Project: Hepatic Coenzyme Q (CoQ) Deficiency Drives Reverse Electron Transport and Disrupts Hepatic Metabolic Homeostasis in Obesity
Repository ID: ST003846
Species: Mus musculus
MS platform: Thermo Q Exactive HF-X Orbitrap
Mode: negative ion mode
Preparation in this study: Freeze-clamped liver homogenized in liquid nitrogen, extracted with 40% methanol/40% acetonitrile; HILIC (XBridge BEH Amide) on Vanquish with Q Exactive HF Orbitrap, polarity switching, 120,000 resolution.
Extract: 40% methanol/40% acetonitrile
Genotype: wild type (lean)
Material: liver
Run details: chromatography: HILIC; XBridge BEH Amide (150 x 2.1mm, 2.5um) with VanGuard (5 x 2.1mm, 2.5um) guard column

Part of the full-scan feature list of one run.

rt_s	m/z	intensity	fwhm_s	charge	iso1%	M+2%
470	163.025	4.2e4	15	-	-	-
470	215.017	4.0e4	14	-	-	-
470	354.943	3.9e4	13	-	-	-
470	535.152	3.7e4	11	-	-	-
470	294.976	3.6e4	14	-	-	-
470	181.917	3.3e4	52	-	-	-
470	357.042	3.2e4	11	-	-	-
470	170.046	3.2e4	13	-	-	-
470	356.938	2.9e4	13	-	-	-
470	210.039	2.7e4	7	-	-	-
470	512.077	2.6e4	7	-	-	-
470	374.949	2.6e4	14	-	-	-
470	341.109	2.5e4	22	-	-	-
470	219.176	2.5e4	75	-	-	-
470	216.945	2.5e4	16	-	-	-
470	238.878	2.4e4	55	-	-	-
470	100.012	2.4e4	11	-	-	-
470	178.843	2.2e4	90	-	-	-
470	351.025	2.2e4	7	-	-	-
470	278.013	2.0e4	15	-	-	-
470	401.130	1.9e4	31	-	-	-
470	214.833	1.9e4	51	-	-	-
470	290.985	1.7e4	11	-	-	-
470	363.098	1.6e4	5	-	-	-
470	333.044	1.5e4	7	-	-	-
470	206.989	1.4e4	10	-	-	-
470	95.014	1.3e4	15	-	-	-
471	176.984	7.2e4	60	-	-	-
471	154.996	4.5e4	10	-	-	-
471	146.909	2.6e4	98	-	-	-
471	157.014	2.1e4	14	-	-	-
471	305.849	1.7e4	11	-	-	-
471	117.067	1.5e4	7	-	-	-
473	218.913	2.0e4	13	-	-	-
473	127.001	1.4e4	88	-	-	-
474	216.916	6.0e4	14	-	-	-
474	74.033	4.0e4	18	-	-	-
474	181.940	2.7e4	32	-	-	-
474	199.023	2.7e4	11	-	-	-
474	303.851	2.4e4	8	-	-	-
